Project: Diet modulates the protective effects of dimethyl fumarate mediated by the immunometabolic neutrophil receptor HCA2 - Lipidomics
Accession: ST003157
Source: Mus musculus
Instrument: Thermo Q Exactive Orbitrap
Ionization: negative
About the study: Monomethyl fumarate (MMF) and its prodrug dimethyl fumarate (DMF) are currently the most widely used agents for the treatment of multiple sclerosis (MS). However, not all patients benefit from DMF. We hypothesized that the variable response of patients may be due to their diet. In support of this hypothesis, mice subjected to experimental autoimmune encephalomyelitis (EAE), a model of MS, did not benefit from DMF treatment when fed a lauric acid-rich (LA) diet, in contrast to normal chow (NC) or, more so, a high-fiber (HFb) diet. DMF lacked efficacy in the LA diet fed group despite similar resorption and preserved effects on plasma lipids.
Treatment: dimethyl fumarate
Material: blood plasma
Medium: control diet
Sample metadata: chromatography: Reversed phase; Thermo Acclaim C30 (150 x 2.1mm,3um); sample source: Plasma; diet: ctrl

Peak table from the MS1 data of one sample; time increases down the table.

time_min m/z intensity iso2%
3.61 1245.3262 3.8e4 -
3.65 602.1621 6.7e5 8
3.65 622.3336 3.4e5 -
3.65 682.1494 2.5e5 -
3.65 690.3210 2.3e5 -
3.65 1529.9387 2.1e5 36
3.65 413.3056 1.8e5 -
3.65 494.2887 1.7e5 -
3.65 269.2483 1.7e5 -
3.65 674.2194 1.6e5 -
3.65 674.1841 1.6e5 -
3.65 1485.9153 1.4e5 -
3.65 658.1727 1.3e5 -
3.65 758.3085 9.6e4 -
3.65 598.3728 8.9e4 -
3.65 568.1761 8.2e4 -
3.65 600.1671 5.8e4 -
3.65 1227.3354 5.6e4 -
3.65 1289.3876 5.3e4 -
3.65 1124.5135 5.3e4 -
3.65 672.1212 4.7e4 -
3.65 526.1815 4.0e4 -
3.65 497.1669 3.7e4 -
3.70 1229.3306 3.9e5 40
3.70 750.1374 2.1e5 -
3.70 466.2941 1.9e5 -
3.70 524.2990 9.2e4 -
3.70 818.1256 7.1e4 -
3.70 1441.8865 6.8e4 -
3.70 586.1660 5.8e4 -
3.70 547.9564 4.8e4 -
3.70 632.1724 4.5e4 -
3.70 732.1322 3.7e4 -
3.75 580.3620 3.8e5 -
3.75 520.3407 2.4e5 -
3.75 462.2990 1.9e5 -
3.75 667.3079 1.5e5 -
3.75 585.1591 6.5e4 -
3.75 624.1440 6.1e4 -
3.75 540.3657 5.7e4 -
3.79 680.0562 4.4e5 -
3.79 557.1081 3.2e5 -
3.79 485.0687 2.9e5 -
3.79 678.0789 2.5e5 -
3.79 271.2276 6.9e4 -
3.84 535.4001 5.0e5 -
3.84 694.4301 2.7e5 -
3.84 1137.5264 2.7e5 -
3.84 424.2855 2.3e5 -
3.84 1199.6658 7.6e4 -
3.84 1131.6812 4.9e4 -
3.84 294.1791 4.2e4 -
3.89 1363.6730 4.7e5 -
3.89 405.1887 1.6e5 -
3.93 1203.7389 3.5e5 -
3.93 1217.6713 3.0e5 -
3.93 1149.6825 2.8e5 -
3.96 1819.0473 6.3e5 36
3.96 568.0018 3.2e5 -
3.96 2342.3944 2.6e5 -
3.96 522.3191 2.4e5 -
3.96 1390.7203 2.3e5 -
3.96 585.3512 2.1e5 -
3.96 1063.6897 1.9e5 -
3.96 339.1995 1.3e5 -
4.01 1081.6961 6.0e5 -
4.01 509.2880 5.7e5 -
4.01 1605.0596 4.9e5 -
4.01 867.3582 4.3e5 -
4.01 1673.0426 2.9e5 -
4.01 1173.7260 2.5e5 -
4.01 1176.6952 2.5e5 -
4.01 626.3208 2.1e5 -
4.05 1061.6788 4.2e5 -
4.05 1108.7137 3.0e5 -
4.05 1271.7251 2.6e5 -
4.05 816.5402 1.6e5 -
4.12 1296.6891 6.5e5 -
4.12 1071.6597 5.4e5 -
4.12 1139.6475 4.6e5 -
4.12 548.2965 4.6e5 -
4.12 506.3246 2.8e5 -
4.12 361.1627 1.9e5 -
4.17 772.3242 5.3e5 -
4.17 840.3127 3.1e5 -
4.17 908.3005 2.8e5 -
4.17 347.2201 1.7e5 -
4.17 748.3633 1.3e5 -
4.17 379.1578 1.2e5 -
4.17 884.3384 9.8e4 -
4.20 825.1089 3.8e5 25
4.20 977.2913 7.5e4 -
4.20 620.3937 6.2e4 -
4.20 560.3727 5.0e4 -
4.20 369.3012 4.2e4 -
4.20 1180.2508 3.7e4 -
4.23 441.2034 1.1e5 -
4.23 754.0755 9.1e4 -
4.23 842.0985 4.1e4 -
4.23 756.0752 4.0e4 -
